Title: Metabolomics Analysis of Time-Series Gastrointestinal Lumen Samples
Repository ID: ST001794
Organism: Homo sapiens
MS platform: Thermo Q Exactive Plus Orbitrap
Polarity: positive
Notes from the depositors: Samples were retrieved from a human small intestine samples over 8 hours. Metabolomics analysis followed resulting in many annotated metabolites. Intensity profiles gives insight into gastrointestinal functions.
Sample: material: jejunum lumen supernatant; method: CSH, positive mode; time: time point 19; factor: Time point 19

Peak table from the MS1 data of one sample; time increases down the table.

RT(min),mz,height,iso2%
0.46,270.2188,1.2e5,-
0.46,240.1452,1.2e5,-
0.46,312.2028,1.2e5,-
0.46,228.1604,1.2e5,-
0.46,174.1133,1.0e5,-
0.46,211.1451,1.0e5,-
0.46,290.1611,9.9e4,-
0.46,199.1812,9.9e4,-
0.46,210.0592,9.7e4,-
0.46,165.0918,9.6e4,-
0.46,181.1230,8.6e4,-
0.46,262.1661,8.3e4,-
0.46,232.1552,8.2e4,-
0.46,270.1921,8.2e4,-
0.46,481.4021,8.2e4,-
0.46,326.2186,8.2e4,-
0.47,186.1495,4.6e5,-
0.47,242.1761,3.9e5,-
0.47,352.2340,2.4e5,-
0.47,231.2075,2.1e5,-
0.47,273.2186,1.8e5,-
0.47,169.0865,1.7e5,-
0.47,294.1923,1.6e5,-
0.47,286.2136,1.4e5,-
0.47,336.2397,1.4e5,-
0.47,244.1554,9.2e4,-
0.47,169.1230,8.4e4,-
0.47,366.2501,4.6e5,-
0.47,296.2444,4.6e5,-
0.47,214.1447,3.6e5,-
0.47,383.2921,3.5e5,-
0.47,144.9828,3.4e5,-
0.47,318.1925,2.4e5,-
0.47,274.2024,2.4e5,-
0.47,149.1330,2.3e5,-
0.47,290.1975,2.0e5,-
0.47,214.1095,2.0e5,-
0.47,538.2532,2.0e5,-
0.47,305.2447,1.8e5,-
0.47,167.1073,1.7e5,-
0.47,211.1342,1.4e5,-
0.47,520.3340,1.3e5,-
0.47,332.2082,1.3e5,-
0.47,183.1946,1.3e5,-
0.47,238.1662,1.3e5,-
0.47,274.1658,1.2e5,-
0.47,304.2133,1.2e5,-
0.47,674.2281,1.2e5,-
0.47,343.1746,1.1e5,-
0.47,435.2829,1.1e5,-
0.47,434.7819,1.1e5,-
0.47,300.2182,1.0e5,-
0.47,234.1344,9.6e4,-
0.47,392.2298,8.5e4,-
0.47,225.1492,8.1e4,-
0.48,273.1684,4.2e5,-
0.48,236.1688,3.2e5,-
0.48,346.2237,2.7e5,-
0.48,354.2137,2.1e5,-
0.48,606.2410,2.0e5,-
0.48,248.1502,1.9e5,-
0.48,231.1716,1.8e5,-
0.48,567.3464,1.8e5,-
0.48,171.1022,1.6e5,-
0.48,348.2397,1.6e5,-
0.48,276.1820,1.5e5,-
0.48,612.2578,1.5e5,-
0.48,392.2659,1.3e5,-
0.48,378.2502,1.3e5,-
0.48,221.1394,1.3e5,-
0.48,271.2029,1.2e5,-
0.48,360.2395,1.1e5,-
0.48,183.1389,1.0e5,-
0.48,195.1387,1.0e5,-
0.48,376.2346,9.9e4,-
0.48,241.2283,9.8e4,-
0.48,214.0611,9.8e4,-
0.48,316.2132,9.4e4,-
0.48,159.0273,9.2e4,-
0.48,147.1174,8.8e4,-
0.48,348.2032,8.3e4,-
0.49,261.2549,4.7e5,-
0.49,320.2081,4.0e5,-
0.49,149.0604,3.5e5,-
0.49,460.3762,2.1e5,-
0.49,158.1910,1.9e5,-
0.49,318.2290,1.8e5,-
0.49,420.2611,1.3e5,-
0.49,211.0975,1.3e5,-
0.49,358.2239,1.2e5,-
0.49,450.2717,1.2e5,-
0.49,152.1077,9.5e4,-
0.49,332.2444,8.6e4,-
0.50,235.1551,4.3e5,-
0.50,229.1444,2.9e5,-
0.50,280.2132,2.5e5,-
0.50,347.1617,2.3e5,-
0.50,252.1816,1.9e5,-
0.50,315.1351,1.9e5,-
0.50,376.2707,1.5e5,-
0.50,437.3003,1.4e5,-
0.50,199.1700,9.9e4,-
0.50,324.2394,9.6e4,-
0.50,362.2551,9.4e4,-
0.50,436.2558,9.2e4,-
0.50,402.2500,8.9e4,-
0.50,367.2972,8.5e4,-
0.50,199.1834,8.3e4,-
0.50,245.1758,4.7e5,-
0.50,317.2812,4.5e5,-
0.50,224.1866,4.4e5,-
0.50,362.2188,4.1e5,-
0.50,138.1283,4.0e5,-
0.50,209.1547,3.8e5,-
0.50,173.1332,3.3e5,-
0.50,411.3234,3.1e5,-
0.50,227.1651,3.1e5,-
0.50,252.2182,3.1e5,-
0.50,282.1478,2.6e5,-
0.50,124.1126,2.5e5,-
0.50,420.2972,2.3e5,-
0.50,174.1858,2.0e5,-
0.50,356.2444,1.9e5,-
0.50,191.1437,1.8e5,-
0.50,123.0809,1.8e5,-
0.50,279.1813,1.7e5,-
0.50,314.2338,1.6e5,-
0.50,390.2504,1.4e5,-
0.50,464.3237,1.3e5,-
0.50,402.2865,1.3e5,-
0.50,286.2390,1.2e5,-
0.51,504.2649,4.7e5,-
0.51,308.2080,4.6e5,-
0.51,384.2761,2.8e5,-
0.51,350.2553,2.4e5,-
0.51,245.1878,2.4e5,-
0.51,578.2697,2.3e5,-
0.51,179.1437,1.8e5,-
0.51,299.2341,1.8e5,-
0.51,381.3128,1.6e5,-
0.51,404.2657,1.6e5,-
0.51,197.1545,1.6e5,-
0.51,161.1331,1.4e5,-
0.51,272.1868,1.3e5,-
0.51,400.2709,1.0e5,-
0.52,214.1465,4.6e5,-
0.52,277.1378,3.9e5,-
0.52,278.1610,3.8e5,-
0.52,201.1128,2.5e5,-
0.52,572.2528,2.2e5,-
0.52,143.1548,1.4e5,-
0.52,322.2237,1.4e5,-
0.52,196.1600,1.4e5,-
0.52,370.2602,1.2e5,-
0.52,343.3332,1.0e5,-
0.52,388.2709,9.9e4,-
0.52,197.1681,9.5e4,-
0.53,322.1874,3.3e5,-
0.53,236.1630,3.0e5,-
0.53,350.2188,2.5e5,-
0.53,310.2235,1.8e5,-
0.53,356.2809,1.3e5,-
0.53,230.2126,1.3e5,-
0.53,341.1584,5.2e5,-
0.53,291.1966,4.8e5,-
0.53,425.3389,3.9e5,-
0.53,301.1658,2.5e5,-
0.53,326.2339,2.3e5,-
0.53,225.1969,2.2e5,-
0.54,258.2077,4.4e5,-
0.54,214.0301,3.1e5,-
0.54,331.1893,1.9e5,-
0.54,303.2654,1.6e5,-
0.54,223.1700,1.0e5,-
0.55,135.1021,5.2e5,-
0.55,534.3481,2.7e5,-
0.55,398.2914,1.7e5,-
0.55,356.9109,1.5e5,-
0.55,246.2441,1.0e5,-
0.55,316.2496,1.0e5,-
0.55,198.1944,9.4e4,-
0.56,212.0209,4.8e5,-
0.56,193.1596,3.3e5,-
0.56,211.1704,2.7e5,-
0.56,175.1489,2.6e5,-
0.56,272.2343,1.4e5,-
0.56,315.3018,1.4e5,-
0.56,382.2597,8.2e4,-
0.56,214.0335,4.9e5,-
0.56,320.2082,4.0e5,-
0.56,261.1111,2.8e5,-
0.56,215.1280,2.1e5,-
0.56,229.1926,1.9e5,-
0.56,266.1530,1.9e5,-
0.56,239.1290,1.5e5,-
0.56,284.1868,1.3e5,-
0.56,163.0759,1.3e5,-
0.56,214.0682,8.7e4,-
0.56,214.0544,8.3e4,-
0.57,258.2440,4.5e5,-
0.57,439.3547,4.3e5,-
0.57,198.1957,1.2e5,-
0.57,158.0353,9.6e4,-
0.57,215.1057,9.3e4,-
0.57,460.8698,9.2e4,-
0.57,214.1161,9.0e4,-
0.58,226.9521,1.8e5,-
0.58,380.2660,1.3e5,-
0.58,266.1737,1.2e5,-
0.58,346.8822,1.0e5,-
0.59,214.1502,4.0e5,-
0.59,445.2352,3.3e5,-
0.59,327.2654,3.1e5,-
0.59,409.1638,3.0e5,-
0.59,305.2125,1.8e5,-
0.59,279.0944,1.3e5,-
0.60,488.3023,4.7e5,-
0.60,474.2871,4.5e5,-
0.60,431.2196,4.1e5,-
0.60,458.2361,3.4e5,-
0.60,460.2715,3.3e5,-
0.60,418.2239,2.4e5,-
0.60,267.1239,2.2e5,-
0.60,348.2397,1.3e5,-
0.60,242.2124,1.3e5,-
0.60,330.2654,1.1e5,-
0.60,343.3334,1.1e5,-
0.60,422.2765,1.1e5,-
0.60,494.3613,4.6e5,-
0.60,488.2701,4.1e5,-
0.60,556.2583,3.6e5,-
0.60,236.1685,3.0e5,-
0.60,562.2753,2.4e5,-
0.60,943.6026,2.3e5,-
0.60,370.2968,2.1e5,-
0.60,537.4286,2.0e5,-
0.60,624.2458,1.9e5,-
0.60,546.2294,1.3e5,-
0.60,359.3283,1.2e5,-
0.60,300.2182,1.1e5,-
0.60,307.2279,1.1e5,-
0.60,630.2623,1.0e5,-
0.60,572.2308,9.4e4,-
0.60,346.2604,9.2e4,-
0.60,960.5724,8.9e4,-
0.60,398.2917,8.1e4,-
0.61,516.4394,4.2e5,-
0.61,493.3631,3.0e5,-
0.61,692.2331,1.3e5,-
0.61,210.1861,1.1e5,-
0.61,253.1810,1.1e5,-
0.62,135.1021,4.6e5,-
0.62,345.2051,3.8e5,-
0.62,332.2081,2.2e5,-
0.63,243.2078,2.8e5,-
0.63,219.1390,1.7e5,-
0.63,258.2078,1.2e5,-
0.63,362.2188,9.5e4,-
0.64,342.2653,2.4e5,-
0.64,196.1621,1.2e5,-
0.64,489.2739,1.2e5,-
0.64,322.2238,9.1e4,-
0.64,263.0828,5.0e5,-
0.64,327.0095,3.3e5,-
0.64,329.0066,2.6e5,-
0.64,374.0644,2.2e5,-
0.64,372.0673,2.2e5,-
0.64,552.2463,1.0e5,-
0.64,237.1861,8.9e4,-
0.65,340.2498,3.5e5,-
0.65,323.2230,2.3e5,-
0.65,426.3230,1.3e5,-
0.66,386.2919,3.9e5,-
0.67,272.2595,2.9e5,-
0.67,410.2914,1.3e5,-
0.67,311.1865,1.2e5,-
0.67,286.2388,8.6e4,-
0.67,364.2344,2.1e5,-
0.67,196.1810,1.7e5,-
0.68,419.2424,2.8e5,-
0.68,442.3181,2.6e5,-
0.68,125.9867,2.5e5,-
0.69,138.1283,1.2e5,-
0.70,318.3017,4.5e5,-
0.70,214.0304,3.8e5,-
0.70,356.2810,1.4e5,-
0.70,256.2283,1.4e5,-
0.70,249.2069,1.3e5,-
0.70,172.1703,9.6e4,-
0.70,272.2019,3.1e5,-
0.70,382.2966,2.1e5,-
0.70,279.2053,2.0e5,-
0.70,343.1331,1.2e5,-
0.70,406.2451,1.0e5,-
0.71,301.2862,3.1e5,-
0.71,209.1548,2.8e5,-
0.71,415.3181,2.0e5,-
0.71,344.2807,1.0e5,-
0.71,392.8822,8.6e4,-
0.72,146.9810,1.5e5,-
0.72,350.8941,1.4e5,-
0.72,460.8698,1.3e5,-
0.72,437.3754,1.2e5,-
0.72,290.2700,9.9e4,-
0.73,216.1963,5.1e5,-
0.73,385.3189,4.0e5,-
0.73,323.2706,3.3e5,-
0.73,444.3338,1.4e5,-
0.73,269.1660,3.6e5,-
0.73,214.0747,3.4e5,-
0.73,282.9063,1.5e5,-
0.74,453.3705,1.9e5,-
0.74,300.9166,1.0e5,-
0.74,217.1629,8.1e4,-
0.75,139.1235,5.0e5,-
0.75,360.1820,4.3e5,-
0.75,149.0603,3.2e5,-
0.75,337.1060,2.3e5,-
0.75,198.1780,1.9e5,-
0.75,338.2696,1.8e5,-
0.75,228.1970,1.3e5,-
0.75,214.9573,1.0e5,-
0.75,282.2441,1.0e5,-
0.75,350.2700,9.1e4,-
0.76,135.1021,5.0e5,-
0.76,358.2965,5.0e5,-
0.76,357.1484,3.8e5,-
0.76,352.2861,3.4e5,-
0.76,237.1860,2.4e5,-
0.76,370.2967,2.3e5,-
0.76,293.2115,1.7e5,-
0.76,196.1622,1.6e5,-
0.76,289.2173,1.5e5,-
0.76,272.2594,1.4e5,-
0.76,275.2015,1.4e5,-
0.76,316.2859,1.4e5,-
0.76,337.2370,1.2e5,-
0.76,412.3077,1.2e5,-
0.76,124.0874,1.2e5,-
0.76,307.2281,1.1e5,-
0.76,302.3067,8.6e4,-
0.76,270.2437,8.5e4,-
0.76,276.2000,8.1e4,-
0.77,332.2808,3.9e5,-
0.77,191.1801,3.5e5,-
0.77,280.2647,1.9e5,-
0.77,302.1417,1.6e5,-
0.77,298.2753,1.6e5,-
0.77,352.2495,9.1e4,-
0.77,272.2020,1.9e5,-
0.77,343.3333,1.2e5,-
0.79,166.0982,1.1e5,-
0.79,392.8823,1.0e5,-
0.80,252.0468,1.0e5,-
0.81,196.1191,9.1e4,-
0.82,466.8871,8.1e4,-
0.83,198.1773,2.4e5,-
0.83,273.1710,1.2e5,-
0.84,214.1164,8.9e4,-
0.85,125.9867,2.7e5,-
0.85,152.9477,1.3e5,-
0.85,214.0680,1.1e5,-
0.85,214.1096,1.9e5,-
0.85,210.0593,1.1e5,-
0.85,197.1682,9.9e4,-
0.86,360.3124,1.1e5,-
0.86,196.1599,1.4e5,-
0.86,542.3267,1.0e5,-
0.87,214.1510,3.5e5,-
0.87,214.1443,2.9e5,-
0.87,324.8945,1.2e5,-
0.88,139.1236,5.0e5,-
0.89,214.0646,1.3e5,-
0.89,298.2754,2.8e5,-
0.89,214.0714,2.0e5,-
0.89,159.0273,9.1e4,-
0.91,325.2388,4.1e5,-
0.91,518.3263,2.5e5,-
0.92,370.2968,3.3e5,-
0.92,307.2281,2.3e5,-
0.92,418.8814,1.2e5,-
0.92,213.2287,9.5e4,-
0.93,158.0308,1.7e5,-
0.93,289.2175,1.1e5,-
0.93,334.2752,1.0e5,-
0.93,140.0688,1.0e5,-
0.94,304.1921,3.9e5,-
0.94,468.3106,2.1e5,-
0.95,448.3288,1.2e5,-
0.95,443.3496,8.5e4,-
0.97,219.1961,1.5e5,-
0.98,214.0679,1.2e5,-
0.98,236.2228,1.2e5,-
0.98,258.2228,8.2e4,-
0.98,196.2196,9.5e4,-
0.99,214.1480,5.1e5,-
1.00,371.1643,1.4e5,-
1.00,329.2102,8.9e4,-
1.01,324.2545,1.2e5,-
1.02,214.0321,4.6e5,-
